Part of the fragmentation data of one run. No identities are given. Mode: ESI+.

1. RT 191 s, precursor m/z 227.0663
masses = np.array([140.0277, 167.0410, 168.0440, 185.0528, 186.0550])
heights = np.array([15.8, 100.0, 13.0, 68.0, 5.4])

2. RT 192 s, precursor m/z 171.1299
masses = np.array([72.0153, 81.0457, 83.0576, 89.0441, 98.9758, 103.9824, 121.9942, 171.1308])
heights = np.array([100.0, 5.5, 27.3, 45.0, 11.9, 7.6, 7.6, 21.9])

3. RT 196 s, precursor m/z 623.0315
masses = np.array([289.9308, 331.9429, 351.9485, 393.9631, 413.9714, 415.9642, 455.9825, 475.9884, 477.9839, 478.9821, 540.0040, 541.0062, 558.0137, 623.0312])
heights = np.array([5.1, 6.5, 4.9, 16.6, 9.2, 9.2, 11.7, 13.0, 23.1, 4.3, 72.3, 8.4, 21.6, 100.0])

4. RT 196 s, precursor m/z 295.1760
masses = np.array([93.0411, 99.0196, 105.0466, 119.0642, 133.0410, 146.0488, 147.0973, 152.0475, 166.0563, 182.0455, 231.1229, 251.1245, 275.1514, 295.1772])
heights = np.array([12.7, 11.7, 15.0, 15.5, 9.9, 14.7, 9.6, 10.0, 9.6, 9.8, 13.7, 10.2, 17.6, 100.0])

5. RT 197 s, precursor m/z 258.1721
masses = np.array([158.0771, 171.0847, 184.0943, 189.0961, 198.1101, 202.1056, 212.1274, 214.1423, 215.1148, 216.1210, 228.1235, 242.1397, 243.1464, 258.1719])
heights = np.array([7.6, 12.6, 10.4, 7.6, 9.2, 16.6, 10.3, 14.2, 18.7, 9.0, 18.6, 20.7, 14.3, 100.0])

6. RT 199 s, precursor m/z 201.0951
masses = np.array([67.0250, 79.0262, 81.0419, 91.0278, 93.0431, 95.0214, 95.0594, 109.0756, 117.0465, 119.0620, 137.0740, 138.0201, 167.0192, 185.0306])
heights = np.array([17.6, 8.7, 7.3, 23.6, 30.3, 7.6, 100.0, 28.1, 8.3, 9.0, 14.5, 7.7, 12.3, 18.2])

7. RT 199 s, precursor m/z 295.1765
masses = np.array([112.0148, 121.0413, 121.0780, 131.0614, 136.0535, 151.0183, 164.0875, 165.0371, 181.0313, 196.0385, 248.1131, 257.0574, 261.1036, 295.1765])
heights = np.array([5.6, 4.9, 6.1, 6.5, 5.4, 32.6, 6.5, 14.2, 13.9, 10.4, 10.8, 5.1, 5.2, 100.0])

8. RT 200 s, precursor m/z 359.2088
masses = np.array([86.0699, 132.0431, 142.0645, 144.0590, 154.1021, 157.0410, 168.0815, 171.0573, 200.1110, 201.1139, 202.1251, 214.1278, 217.0652, 242.1243])
heights = np.array([5.1, 14.3, 6.2, 14.6, 4.3, 4.8, 4.6, 13.3, 100.0, 10.8, 6.9, 4.1, 4.7, 5.0])

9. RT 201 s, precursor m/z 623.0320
masses = np.array([289.9320, 331.9448, 351.9512, 393.9639, 413.9701, 415.9657, 455.9825, 457.9778, 475.9904, 477.9842, 540.0032, 541.0073, 558.0146, 623.0311])
heights = np.array([5.1, 6.8, 6.3, 13.7, 7.0, 9.2, 11.1, 4.6, 14.3, 22.5, 70.5, 8.9, 20.5, 100.0])

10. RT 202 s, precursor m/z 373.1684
masses = np.array([103.0294, 112.0154, 131.0257, 179.0989, 185.0794, 186.0901, 213.0853, 225.1079, 228.1070, 236.1340, 327.1608, 328.1652, 339.0916, 373.1669])
heights = np.array([6.2, 10.0, 7.1, 15.7, 16.4, 7.6, 8.2, 13.2, 9.2, 15.6, 59.3, 13.1, 5.7, 100.0])

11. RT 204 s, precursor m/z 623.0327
masses = np.array([289.9307, 331.9433, 393.9643, 413.9697, 415.9663, 421.2132, 455.9855, 457.9793, 475.9902, 477.9857, 540.0034, 541.0067, 558.0150, 623.0315])
heights = np.array([3.6, 7.8, 10.1, 5.2, 8.0, 4.2, 9.7, 3.7, 10.7, 23.4, 67.7, 7.1, 19.5, 100.0])

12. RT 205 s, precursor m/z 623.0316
masses = np.array([260.1335, 331.9449, 351.9503, 393.9641, 413.9716, 415.9659, 455.9819, 457.9800, 475.9902, 477.9856, 540.0034, 541.0056, 558.0176, 623.0313])
heights = np.array([4.5, 6.5, 5.9, 11.3, 8.4, 10.1, 10.5, 4.0, 12.3, 23.2, 66.1, 5.9, 19.4, 100.0])

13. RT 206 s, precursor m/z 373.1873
masses = np.array([86.0688, 112.0149, 120.0582, 127.0096, 139.0167, 156.0828, 185.0811, 200.1103, 216.1061, 224.1125, 236.1334, 319.6866, 321.0822, 339.0919])
heights = np.array([28.8, 63.3, 20.9, 33.5, 31.6, 22.8, 37.9, 25.8, 28.1, 41.5, 100.0, 20.9, 22.9, 22.9])

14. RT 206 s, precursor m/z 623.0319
masses = np.array([289.9307, 331.9455, 351.9521, 393.9636, 413.9708, 415.9670, 455.9824, 475.9887, 477.9853, 478.9867, 540.0043, 541.0056, 558.0143, 623.0321])
heights = np.array([4.6, 7.9, 6.0, 15.0, 9.4, 8.0, 12.1, 15.6, 26.9, 4.4, 71.0, 8.1, 23.2, 100.0])

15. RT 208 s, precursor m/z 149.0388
masses = np.array([77.0105, 95.0234, 103.0294, 104.0326, 105.0199, 131.0265])
heights = np.array([17.1, 8.9, 100.0, 6.9, 14.2, 18.3])

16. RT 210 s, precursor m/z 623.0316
masses = np.array([158.0974, 314.1488, 331.9436, 351.9514, 393.9634, 413.9699, 415.9658, 455.9828, 475.9883, 477.9850, 540.0041, 541.0069, 558.0143, 623.0310])
heights = np.array([4.0, 8.4, 8.9, 5.3, 12.9, 7.7, 9.1, 13.7, 13.1, 27.2, 71.3, 7.1, 19.9, 100.0])

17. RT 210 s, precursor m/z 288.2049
masses = np.array([85.0012, 86.0046, 132.0430, 144.0807, 200.1108, 229.1279, 260.1375, 288.2039])
heights = np.array([100.0, 4.2, 4.7, 14.0, 8.0, 6.4, 5.2, 16.3])

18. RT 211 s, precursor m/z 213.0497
masses = np.array([130.0434, 158.0395, 185.0529, 186.0375, 213.0489])
heights = np.array([5.5, 16.4, 100.0, 22.0, 50.7])

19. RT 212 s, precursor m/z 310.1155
masses = np.array([136.0546, 179.1104, 196.0410, 262.2045, 290.1998, 291.2025, 292.2135, 308.2112, 310.1143])
heights = np.array([4.6, 10.8, 9.9, 6.3, 67.1, 13.4, 4.1, 100.0, 8.3])

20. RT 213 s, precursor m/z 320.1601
masses = np.array([96.0182, 105.0449, 128.0473, 132.0455, 132.0575, 156.0614, 158.0978, 174.0586, 188.0734, 191.0762, 192.0842, 216.0856, 234.0978, 294.1222])
heights = np.array([26.3, 34.7, 36.6, 55.2, 74.0, 50.0, 33.2, 33.6, 28.3, 45.3, 55.7, 39.5, 100.0, 49.7])

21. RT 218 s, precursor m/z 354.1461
masses = np.array([103.0291, 121.0416, 131.0267, 132.0579, 135.0581, 156.0590, 174.0714, 191.0775, 192.0848, 206.1017, 216.0848, 234.0979, 237.1070, 294.1227])
heights = np.array([25.6, 62.4, 19.2, 87.2, 17.2, 28.5, 25.3, 19.5, 77.1, 24.9, 42.6, 100.0, 47.0, 45.5])

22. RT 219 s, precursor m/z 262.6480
masses = np.array([95.0594, 107.0602, 109.0775, 119.0616, 127.0095, 147.0956, 152.9916, 165.0287, 171.0032, 185.0807, 186.0876, 187.0921, 230.0810, 261.1279])
heights = np.array([5.5, 5.1, 7.2, 8.6, 100.0, 7.2, 8.8, 5.1, 14.6, 16.6, 68.7, 8.4, 35.5, 7.5])

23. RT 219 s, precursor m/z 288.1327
masses = np.array([85.0014, 88.0137, 102.0295, 117.0327, 130.0269, 158.0252, 158.0614, 158.0975, 186.0940, 202.1270, 204.0701, 214.0898, 214.1279, 260.1358])
heights = np.array([22.5, 19.5, 71.0, 17.1, 100.0, 38.2, 40.6, 26.2, 54.6, 39.6, 41.6, 30.8, 35.0, 25.7])

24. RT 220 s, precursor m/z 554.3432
masses = np.array([104.0816, 184.0553, 185.0791, 420.2367, 421.2452, 451.2611, 512.3483, 518.3199, 536.3351, 551.2755, 551.3235, 552.2764, 552.3284, 554.3378])
heights = np.array([6.8, 100.0, 8.4, 9.0, 13.1, 6.3, 7.1, 8.1, 9.1, 11.4, 7.4, 9.7, 6.1, 10.6])

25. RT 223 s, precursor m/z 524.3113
masses = np.array([127.0093, 145.0214, 185.0793, 277.2040, 295.2160, 296.2186, 421.2466, 422.2499, 423.2593, 424.2626, 437.2411, 480.3208, 481.3252, 482.3321])
heights = np.array([20.3, 21.9, 10.8, 23.2, 47.2, 8.8, 100.0, 24.3, 27.3, 5.9, 8.7, 73.1, 25.8, 14.1])

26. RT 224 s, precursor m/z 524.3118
masses = np.array([127.0095, 145.0218, 151.0898, 185.0801, 186.0854, 277.2054, 295.2155, 325.0594, 421.2468, 422.2497, 423.2593, 480.3212, 481.3227, 482.3366])
heights = np.array([25.2, 22.4, 5.1, 24.2, 7.8, 17.3, 33.0, 6.4, 100.0, 29.0, 24.3, 75.7, 26.9, 17.0])

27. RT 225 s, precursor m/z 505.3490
masses = np.array([133.0772, 159.0974, 200.1107, 209.1144, 215.1276, 225.0507, 242.1242, 253.0481, 265.1448, 325.0703, 399.2304, 503.2581, 503.3276, 505.3500])
heights = np.array([15.5, 16.8, 22.6, 17.3, 16.9, 17.2, 18.0, 23.1, 20.0, 41.2, 23.1, 17.8, 42.5, 100.0])

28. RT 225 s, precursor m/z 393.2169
masses = np.array([119.0630, 120.0576, 147.0948, 180.1186, 198.1685, 207.0847, 234.1311, 235.0927, 294.1955, 316.1751, 331.2124, 349.2192, 391.2022, 393.2159])
heights = np.array([3.6, 4.7, 4.9, 3.6, 3.9, 4.6, 6.5, 3.6, 9.8, 3.9, 5.6, 8.3, 25.7, 100.0])

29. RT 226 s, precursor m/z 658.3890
masses = np.array([127.0091, 184.0552, 303.1308, 308.1490, 321.1399, 351.2043, 402.1989, 555.3249, 614.4001, 615.3992, 616.4016, 655.3448, 656.3256, 658.3876])
heights = np.array([11.5, 5.5, 6.8, 4.8, 8.4, 5.3, 7.5, 6.0, 100.0, 47.3, 10.8, 10.1, 7.5, 30.7])

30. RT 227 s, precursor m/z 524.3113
masses = np.array([127.0094, 145.0219, 186.0885, 236.1356, 387.2397, 405.2501, 421.2463, 422.2498, 423.2626, 424.2636, 480.3213, 481.3252, 482.3365, 483.3433])
heights = np.array([39.5, 11.1, 12.0, 18.8, 11.1, 43.2, 28.5, 10.9, 35.4, 9.6, 42.6, 13.1, 100.0, 18.8])

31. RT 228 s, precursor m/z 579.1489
masses = np.array([103.0289, 131.0266, 132.0308, 158.0990, 184.0531, 275.0804, 287.0426, 288.0472, 353.2244, 393.2502, 517.2569, 576.3254, 577.3304])
heights = np.array([5.5, 100.0, 13.2, 4.8, 9.5, 9.3, 75.9, 14.6, 8.9, 5.0, 4.2, 8.6, 14.0])

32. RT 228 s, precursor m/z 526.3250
masses = np.array([127.0084, 145.0224, 185.0801, 186.0876, 236.1355, 405.2516, 421.2489, 423.2650, 480.3220, 481.3265, 482.3365, 483.3401, 512.3559, 524.2692])
heights = np.array([52.5, 25.6, 23.4, 24.9, 68.8, 30.7, 37.1, 73.7, 100.0, 31.2, 95.7, 37.5, 21.9, 40.9])

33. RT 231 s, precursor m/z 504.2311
masses = np.array([99.0183, 117.0318, 121.0773, 144.0589, 184.0436, 199.0906, 200.1096, 242.1231, 274.1531, 315.1433, 343.1406, 365.2238, 501.3155, 502.3132])
heights = np.array([13.8, 39.0, 15.0, 88.5, 49.4, 100.0, 20.9, 13.8, 32.2, 20.6, 29.4, 32.3, 16.7, 16.2])

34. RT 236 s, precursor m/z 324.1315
masses = np.array([81.0427, 99.0195, 105.0458, 112.0168, 119.0613, 127.0089, 157.0805, 169.0759, 210.0586, 226.0898, 275.0942, 287.1530, 322.2246, 324.1315])
heights = np.array([4.4, 7.0, 3.9, 11.4, 4.5, 3.9, 4.6, 3.9, 4.2, 17.8, 4.0, 4.0, 4.5, 100.0])

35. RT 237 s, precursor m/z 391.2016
masses = np.array([112.0137, 133.0775, 137.0380, 159.0971, 175.0556, 297.1767, 335.1911, 353.1614, 361.1904, 365.1524, 375.2042, 389.1976, 389.2625, 391.2011])
heights = np.array([7.9, 7.4, 6.6, 4.4, 5.3, 4.9, 4.7, 8.0, 4.4, 4.1, 9.3, 5.1, 4.2, 100.0])

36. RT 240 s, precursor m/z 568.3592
masses = np.array([104.0809, 184.0555, 185.0596, 353.2593, 518.3203, 519.3281, 534.3204, 536.3300, 550.3564, 566.3159])
heights = np.array([11.8, 100.0, 8.2, 8.3, 13.1, 4.1, 10.4, 4.8, 4.8, 15.5])

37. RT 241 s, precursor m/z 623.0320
masses = np.array([269.9232, 289.9325, 331.9438, 351.9513, 393.9624, 413.9705, 415.9672, 455.9825, 475.9897, 477.9855, 540.0037, 541.0053, 558.0147, 623.0317])
heights = np.array([4.0, 4.0, 7.1, 4.5, 13.6, 11.5, 9.0, 15.6, 12.6, 23.1, 67.2, 7.4, 20.6, 100.0])

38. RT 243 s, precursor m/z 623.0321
masses = np.array([324.1310, 331.9422, 351.9491, 393.9629, 413.9695, 415.9658, 455.9815, 457.9784, 475.9886, 477.9848, 540.0043, 541.0029, 558.0135, 623.0317])
heights = np.array([3.7, 6.9, 4.7, 13.9, 8.0, 9.2, 10.7, 3.9, 14.7, 28.1, 71.7, 8.7, 21.7, 100.0])

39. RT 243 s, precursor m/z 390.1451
masses = np.array([99.0176, 107.0596, 124.0143, 128.0486, 182.0239, 183.0284, 196.0426, 200.1113, 201.1143, 226.0543, 313.1655, 313.1962, 316.1059, 390.1444])
heights = np.array([3.5, 1.7, 2.4, 2.6, 29.7, 4.1, 6.3, 6.0, 1.6, 17.6, 1.7, 1.6, 6.7, 100.0])

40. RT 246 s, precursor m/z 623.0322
masses = np.array([289.9325, 331.9441, 351.9547, 373.9560, 393.9620, 413.9712, 415.9676, 455.9843, 475.9911, 477.9862, 540.0041, 541.0060, 558.0153, 623.0312])
heights = np.array([5.5, 6.3, 4.2, 3.8, 11.7, 9.3, 7.6, 12.4, 15.1, 27.3, 76.8, 10.2, 21.5, 100.0])

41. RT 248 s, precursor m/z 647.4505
masses = np.array([317.1991, 335.2104, 336.2129])
heights = np.array([17.0, 100.0, 19.5])

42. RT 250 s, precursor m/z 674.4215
masses = np.array([184.0567, 185.0801, 186.0857, 229.0737, 230.0791, 307.1762, 331.1829, 367.2372, 612.4228, 630.4312, 631.4333, 656.4857, 671.3369, 674.4186])
heights = np.array([6.2, 100.0, 21.0, 11.2, 23.6, 15.9, 5.6, 23.0, 6.8, 26.9, 13.3, 8.1, 6.0, 27.6])

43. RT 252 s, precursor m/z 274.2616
masses = np.array([70.0363, 85.0750, 88.0493, 93.0440, 102.0665, 106.0614, 119.0621, 212.2211, 230.2322, 231.2373, 256.2501, 257.2538, 274.2616])
heights = np.array([2.4, 0.8, 8.9, 0.8, 3.6, 8.2, 0.8, 1.1, 3.1, 0.8, 18.6, 2.8, 100.0])

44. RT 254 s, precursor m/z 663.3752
masses = np.array([183.0986, 185.1150, 186.1215, 279.1987, 280.2018, 281.2143, 282.2209, 343.2177, 344.2204, 355.2170, 419.2882, 437.2997, 439.3140, 483.3049])
heights = np.array([14.3, 16.9, 22.2, 100.0, 23.5, 26.5, 14.2, 51.8, 11.4, 13.2, 20.2, 15.6, 15.6, 16.9])

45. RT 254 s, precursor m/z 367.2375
masses = np.array([93.0415, 129.0467, 145.0826, 147.0957, 158.0849, 169.0830, 173.0754, 181.0711, 195.0985, 199.1358, 243.0850, 351.1523, 365.2234, 367.2384])
heights = np.array([3.3, 4.3, 3.7, 4.2, 3.5, 3.9, 5.8, 3.5, 3.9, 3.4, 3.6, 3.3, 20.4, 100.0])

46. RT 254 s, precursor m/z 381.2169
masses = np.array([95.0589, 131.0622, 163.0190, 267.1045, 351.1716, 365.2210, 379.2377, 381.2161])
heights = np.array([4.4, 4.1, 12.0, 6.8, 4.1, 4.5, 100.0, 58.3])

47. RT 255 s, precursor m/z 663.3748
masses = np.array([183.0979, 185.1142, 186.1225, 279.1988, 280.2024, 281.2132, 282.2207, 343.2177, 344.2205, 355.2183, 419.2888, 437.2994, 439.3149, 483.3076])
heights = np.array([10.9, 15.8, 21.9, 100.0, 27.8, 25.5, 18.8, 48.3, 11.5, 11.1, 16.4, 17.6, 14.1, 19.1])

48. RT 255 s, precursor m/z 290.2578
masses = np.array([88.0487, 93.0445, 117.0453, 118.0641, 131.0630, 149.0762, 163.0908, 242.2336, 243.2369, 272.2467, 290.2571])
heights = np.array([23.0, 5.9, 4.3, 8.0, 4.1, 6.4, 5.9, 100.0, 20.2, 5.5, 49.0])

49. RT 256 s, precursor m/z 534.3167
masses = np.array([86.0696, 104.0816, 184.0551, 185.0594, 433.2854, 449.2818, 450.2868, 518.3199, 534.3146])
heights = np.array([4.0, 18.4, 100.0, 4.7, 6.7, 24.0, 5.3, 14.7, 5.4])

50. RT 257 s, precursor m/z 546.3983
masses = np.array([236.1345, 237.1378, 496.3587, 497.3643, 514.3704, 515.3743, 546.3954])
heights = np.array([100.0, 14.0, 27.4, 8.1, 41.8, 11.2, 8.1])

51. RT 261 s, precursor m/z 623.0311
masses = np.array([289.9321, 331.9450, 393.9650, 413.9712, 415.9667, 455.9824, 475.9897, 477.9859, 478.9883, 540.0032, 541.0078, 558.0170, 621.4318, 623.0319])
heights = np.array([4.6, 8.8, 14.0, 8.8, 10.0, 14.1, 15.6, 26.0, 5.2, 78.2, 12.5, 24.5, 7.2, 100.0])

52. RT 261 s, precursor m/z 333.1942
masses = np.array([95.0599, 109.0768, 111.0554, 117.0459, 119.0622, 121.0770, 131.0634, 145.0818, 169.0798, 205.1075, 315.1740, 331.1829, 331.2224, 333.1942])
heights = np.array([8.8, 6.6, 5.8, 5.3, 10.7, 7.3, 8.6, 9.5, 7.4, 5.3, 5.7, 7.5, 5.3, 100.0])

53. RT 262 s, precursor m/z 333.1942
masses = np.array([91.0284, 121.0772, 131.0638, 133.0760, 137.0750, 159.0960, 175.0910, 185.0812, 251.0785, 271.1917, 315.1796, 316.2720, 331.1792, 333.1943])
heights = np.array([3.7, 2.4, 2.6, 2.3, 1.9, 3.1, 1.7, 1.9, 1.8, 1.9, 2.1, 2.0, 3.1, 100.0])

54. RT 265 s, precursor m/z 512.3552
masses = np.array([236.1346, 237.1374, 494.3427, 512.3549])
heights = np.array([100.0, 12.1, 7.8, 60.8])

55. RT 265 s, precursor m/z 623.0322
masses = np.array([289.9301, 331.9441, 351.9515, 393.9625, 413.9711, 415.9664, 455.9827, 457.9817, 475.9899, 477.9862, 540.0035, 541.0059, 558.0137, 623.0319])
heights = np.array([4.3, 4.7, 5.0, 13.4, 8.7, 8.4, 17.0, 4.0, 13.6, 27.1, 71.7, 6.8, 22.3, 100.0])

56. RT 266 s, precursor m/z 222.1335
masses = np.array([95.0590, 106.0410, 107.0480, 108.0551, 118.0423, 120.0568, 129.0126, 133.0067, 134.0738, 146.0745, 165.0409, 167.0185, 176.1241, 177.1302])
heights = np.array([4.9, 39.2, 100.0, 5.1, 12.0, 44.5, 4.5, 6.7, 29.0, 5.3, 6.1, 5.8, 60.4, 9.3])

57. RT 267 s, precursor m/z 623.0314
masses = np.array([309.0659, 393.9622, 413.9714, 415.9662, 455.9825, 475.9903, 477.9854, 540.0032, 541.0076, 558.0147, 585.1512, 620.4174, 621.4154, 623.0314])
heights = np.array([7.5, 14.9, 6.9, 8.8, 14.6, 13.2, 26.7, 73.3, 8.0, 28.5, 9.1, 11.1, 7.0, 100.0])

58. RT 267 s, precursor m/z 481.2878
masses = np.array([93.0455, 95.0594, 145.0814, 149.0746, 159.0960, 161.1113, 184.0533, 185.0801, 187.0944, 187.1293, 439.3146, 465.3021, 479.2732, 481.2874])
heights = np.array([5.7, 3.9, 3.7, 3.5, 3.5, 3.4, 5.2, 3.6, 4.5, 4.1, 3.7, 5.1, 6.7, 100.0])

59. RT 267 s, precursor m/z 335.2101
masses = np.array([86.0690, 117.0463, 119.0626, 133.0779, 145.0809, 147.0959, 149.0738, 155.0660, 157.0778, 187.1318, 235.0913, 317.1998, 333.1960, 335.2090])
heights = np.array([12.3, 13.5, 14.4, 11.6, 9.6, 8.8, 13.7, 12.2, 14.5, 9.7, 8.8, 13.5, 15.1, 100.0])

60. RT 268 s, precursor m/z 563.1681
masses = np.array([91.0277, 263.0577, 291.0536, 292.0578, 309.0645, 310.0674, 561.3424])
heights = np.array([5.0, 14.5, 100.0, 20.6, 28.3, 7.4, 5.6])

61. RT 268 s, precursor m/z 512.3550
masses = np.array([144.0806, 236.1346, 237.1376, 494.3434, 512.3551])
heights = np.array([4.3, 100.0, 10.1, 8.7, 69.0])

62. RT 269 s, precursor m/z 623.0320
masses = np.array([289.9344, 331.9423, 351.9509, 393.9640, 413.9677, 415.9663, 455.9808, 475.9879, 477.9858, 478.9886, 540.0038, 541.0029, 558.0145, 623.0315])
heights = np.array([3.7, 7.0, 4.3, 17.2, 10.2, 7.5, 12.2, 15.0, 26.2, 4.8, 76.1, 8.6, 20.9, 100.0])

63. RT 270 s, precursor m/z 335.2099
masses = np.array([107.0613, 109.0754, 121.0744, 133.0775, 159.0973, 187.1302, 199.1361, 207.0818, 241.1804, 281.1056, 317.1971, 333.1302, 333.1950, 335.2092])
heights = np.array([4.4, 3.8, 2.9, 3.2, 2.8, 2.6, 2.3, 4.1, 2.4, 2.8, 3.1, 2.3, 24.0, 100.0])

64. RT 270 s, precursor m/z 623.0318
masses = np.array([289.9333, 331.9439, 335.2106, 351.9484, 393.9637, 413.9706, 415.9672, 455.9814, 475.9883, 477.9855, 540.0031, 541.0072, 558.0143, 623.0315])
heights = np.array([6.0, 8.5, 7.0, 4.9, 13.3, 10.6, 6.8, 10.4, 15.3, 25.1, 67.4, 8.3, 22.6, 100.0])

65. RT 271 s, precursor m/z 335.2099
masses = np.array([95.0618, 107.0589, 109.0759, 133.0786, 145.0814, 147.0994, 149.0755, 173.1165, 176.1220, 187.1303, 195.1020, 207.0827, 333.1927, 335.2094])
heights = np.array([4.4, 5.0, 3.8, 6.4, 3.9, 5.7, 6.4, 4.6, 4.5, 3.6, 5.0, 3.9, 9.0, 100.0])

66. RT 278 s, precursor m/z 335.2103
masses = np.array([81.0424, 95.0584, 109.0750, 120.0570, 131.0611, 134.0747, 137.0734, 147.0930, 159.0962, 176.1242, 177.1283, 301.2025, 333.1909, 335.2096])
heights = np.array([4.6, 4.9, 3.8, 15.8, 4.2, 8.4, 3.7, 5.1, 5.8, 77.9, 6.7, 5.3, 4.6, 100.0])

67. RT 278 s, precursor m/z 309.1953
masses = np.array([91.0286, 95.0226, 95.0586, 99.0541, 105.0456, 123.0567, 129.0467, 131.0629, 151.0900, 175.0912, 179.0883, 193.1043, 245.1767, 291.1821])
heights = np.array([24.5, 23.9, 25.9, 37.0, 38.4, 37.6, 26.4, 34.2, 100.0, 28.2, 31.9, 30.7, 26.2, 30.8])

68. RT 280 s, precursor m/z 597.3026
masses = np.array([95.0590, 98.9586, 154.9897, 173.0019, 261.0233, 263.2233, 335.0629, 337.2641, 338.2681])
heights = np.array([4.1, 4.5, 13.0, 4.9, 4.2, 7.1, 5.2, 100.0, 22.7])

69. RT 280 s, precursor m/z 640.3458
masses = np.array([188.0729, 220.0213, 293.1792, 299.1522, 331.1775, 337.2642, 338.2674, 389.2758, 417.2722, 418.2757, 435.2830, 436.2877])
heights = np.array([5.1, 11.7, 16.2, 4.7, 4.1, 100.0, 24.6, 15.0, 26.0, 5.8, 36.1, 6.8])

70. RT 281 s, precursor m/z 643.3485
masses = np.array([220.0213, 293.1785, 294.1826, 299.1526, 333.1950, 335.2090, 337.2644, 338.2680, 389.2770, 390.2800, 417.2733, 418.2755, 435.2845, 436.2883])
heights = np.array([11.0, 40.5, 9.1, 10.9, 14.8, 7.1, 100.0, 26.9, 29.1, 9.3, 45.2, 15.0, 50.1, 17.0])

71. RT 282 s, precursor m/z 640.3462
masses = np.array([152.0498, 186.0580, 188.0736, 204.0701, 220.0211, 293.1791, 337.2640, 338.2675, 389.2764, 417.2725, 435.2835, 556.3016])
heights = np.array([4.1, 11.7, 10.2, 8.8, 10.4, 14.4, 100.0, 23.7, 5.3, 8.7, 10.2, 10.6])

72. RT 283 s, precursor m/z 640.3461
masses = np.array([122.0364, 140.0489, 152.0499, 188.0736, 204.0699, 206.0846, 220.0217, 294.0634, 337.2647, 338.2679, 538.2902, 556.3015, 557.3060, 604.3262])
heights = np.array([9.2, 7.0, 13.0, 30.2, 28.3, 6.4, 10.3, 6.1, 100.0, 24.3, 11.2, 27.0, 8.4, 6.2])

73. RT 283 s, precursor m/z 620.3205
masses = np.array([168.0464, 186.0580, 187.0614, 220.0199, 283.0076, 337.2636, 338.2683, 393.9625, 439.2166, 455.9809, 475.9898, 477.9848, 540.0044, 558.0137])
heights = np.array([13.4, 90.2, 11.0, 11.2, 13.0, 97.4, 24.0, 18.2, 11.7, 15.5, 19.5, 34.3, 100.0, 28.3])

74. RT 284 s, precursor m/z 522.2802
masses = np.array([88.0126, 95.0594, 98.9587, 106.0247, 109.0765, 154.9899, 173.0017, 263.2236, 337.2645, 338.2678, 350.2600])
heights = np.array([8.3, 6.8, 8.4, 4.3, 5.4, 10.6, 13.0, 9.9, 100.0, 24.7, 11.5])

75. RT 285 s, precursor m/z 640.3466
masses = np.array([122.0375, 140.0490, 152.0508, 188.0734, 204.0695, 206.0855, 220.0219, 294.0639, 337.2649, 338.2681, 538.2899, 556.3019, 557.3049, 586.3143])
heights = np.array([7.2, 9.2, 5.9, 25.3, 17.5, 6.4, 9.3, 6.7, 100.0, 23.0, 13.8, 31.2, 9.9, 5.2])

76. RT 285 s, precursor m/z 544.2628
masses = np.array([184.0545, 194.9865, 207.9830, 236.1350, 337.2647, 338.2690, 439.2147, 457.2298, 458.2325, 473.1980, 527.3321, 541.3140, 542.3125, 544.2678])
heights = np.array([27.1, 17.5, 53.0, 52.7, 86.2, 19.9, 24.5, 100.0, 17.1, 18.8, 11.7, 22.8, 13.5, 29.1])

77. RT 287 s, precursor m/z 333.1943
masses = np.array([81.0437, 91.0265, 121.0432, 121.0784, 149.0400, 161.0438, 197.1156, 211.1325, 213.1109, 227.1626, 240.0838, 315.1889, 331.1779, 333.1954])
heights = np.array([6.3, 7.9, 6.3, 12.2, 10.9, 5.5, 6.6, 8.8, 5.5, 5.3, 7.5, 5.9, 17.0, 100.0])

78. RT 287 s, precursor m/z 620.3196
masses = np.array([122.0373, 140.0491, 168.0469, 186.0581, 187.0610, 220.0207, 337.2643, 338.2683, 393.9623, 415.9667, 475.9877, 477.9897, 540.0038, 558.0140])
heights = np.array([5.7, 7.6, 16.4, 100.0, 9.4, 5.8, 35.8, 8.9, 6.7, 5.3, 6.5, 11.8, 33.2, 8.9])

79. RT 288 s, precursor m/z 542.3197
masses = np.array([86.0697, 146.9607, 164.9730, 184.0549, 240.0851, 337.2647, 338.2676, 359.2472, 473.1929, 483.2443, 484.2487, 542.3190])
heights = np.array([8.6, 100.0, 4.1, 9.3, 4.8, 62.7, 16.2, 7.1, 5.7, 56.2, 14.2, 19.7])

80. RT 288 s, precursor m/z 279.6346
masses = np.array([86.0696, 104.0822, 112.9664, 124.9765, 130.9788, 136.9093, 154.9218, 162.9267, 180.9391, 181.0075, 184.0552, 198.9517, 240.0847, 241.0877])
heights = np.array([19.6, 23.8, 13.6, 47.4, 12.2, 12.5, 10.7, 16.9, 10.6, 29.5, 100.0, 10.6, 65.5, 9.3])

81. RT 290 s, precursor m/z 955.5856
masses = np.array([216.0469, 306.2687, 337.2646, 338.2682, 460.2776, 461.2812, 478.2889, 479.2918, 480.2957])
heights = np.array([4.2, 5.1, 99.9, 24.3, 22.7, 6.2, 100.0, 27.2, 4.2])

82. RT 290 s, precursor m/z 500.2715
masses = np.array([120.9422, 176.9739, 194.9861, 337.2653, 338.2707, 377.2589, 439.2181, 440.2189, 457.2276, 458.2309, 459.2333, 473.1946, 474.1981, 500.2710])
heights = np.array([12.6, 5.4, 15.2, 28.9, 7.2, 5.3, 11.1, 5.7, 100.0, 30.3, 4.4, 11.9, 4.7, 8.4])

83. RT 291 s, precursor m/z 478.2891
masses = np.array([81.0430, 95.0592, 109.0764, 119.0617, 263.2259, 306.2676, 337.2645, 338.2683])
heights = np.array([6.5, 10.5, 8.3, 4.7, 6.0, 15.3, 100.0, 34.1])

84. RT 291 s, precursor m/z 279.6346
masses = np.array([86.0695, 104.0821, 112.9667, 124.9768, 130.9793, 136.9097, 162.9274, 180.9385, 184.0550, 192.9399, 198.9507, 210.9519, 228.9632, 240.0847])
heights = np.array([11.3, 30.6, 27.0, 14.4, 10.7, 11.5, 12.6, 15.3, 100.0, 10.3, 8.7, 14.5, 9.7, 17.9])

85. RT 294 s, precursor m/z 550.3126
masses = np.array([95.0592, 109.0768, 116.0466, 337.2643, 338.2677])
heights = np.array([4.2, 4.3, 11.8, 100.0, 24.4])

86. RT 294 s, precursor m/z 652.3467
masses = np.array([144.0460, 184.0569, 190.0873, 216.0698, 218.0864, 219.0901, 269.1777, 301.2050, 315.1870, 317.1969, 337.2644, 338.2676, 347.2092, 649.3657])
heights = np.array([11.4, 12.9, 6.4, 8.6, 100.0, 6.8, 6.8, 7.9, 6.1, 6.2, 63.2, 8.6, 25.8, 7.8])

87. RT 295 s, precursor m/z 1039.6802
masses = np.array([104.0819, 184.0552, 502.3280, 520.3370, 521.3417, 522.3423, 542.3214, 1039.6776])
heights = np.array([15.3, 22.7, 6.0, 100.0, 27.4, 5.8, 7.5, 9.6])

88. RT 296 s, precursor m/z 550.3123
masses = np.array([116.0465, 337.2640, 338.2678])
heights = np.array([56.1, 100.0, 24.4])

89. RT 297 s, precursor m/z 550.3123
masses = np.array([95.0592, 116.0466, 117.0496, 134.0584, 337.2638, 338.2672])
heights = np.array([4.8, 100.0, 6.0, 8.0, 90.5, 21.5])

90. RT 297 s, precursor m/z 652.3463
masses = np.array([99.0192, 117.0305, 200.0754, 216.0723, 218.0862, 219.0901, 299.1896, 315.1847, 317.1999, 337.2638, 338.2672, 649.3370, 649.4651, 652.3498])
heights = np.array([7.9, 48.5, 7.0, 6.4, 100.0, 10.1, 4.7, 4.8, 7.0, 46.4, 8.4, 5.8, 10.2, 6.3])

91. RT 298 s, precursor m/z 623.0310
masses = np.array([186.0590, 319.2148, 320.2180, 331.9429, 393.9639, 413.9709, 415.9668, 455.9821, 475.9906, 477.9870, 540.0027, 541.0081, 558.0157, 623.0316])
heights = np.array([14.8, 23.5, 11.2, 8.6, 13.2, 9.9, 8.6, 13.0, 13.5, 30.7, 79.9, 11.0, 23.7, 100.0])

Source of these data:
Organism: Tricholoma murrillianum
Acquired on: impact HD
Extract: methanol
Setting: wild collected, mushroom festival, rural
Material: mushroom fruiting body tissue
Dataset: Mount Pisgah Mushrooms 2019 Samples
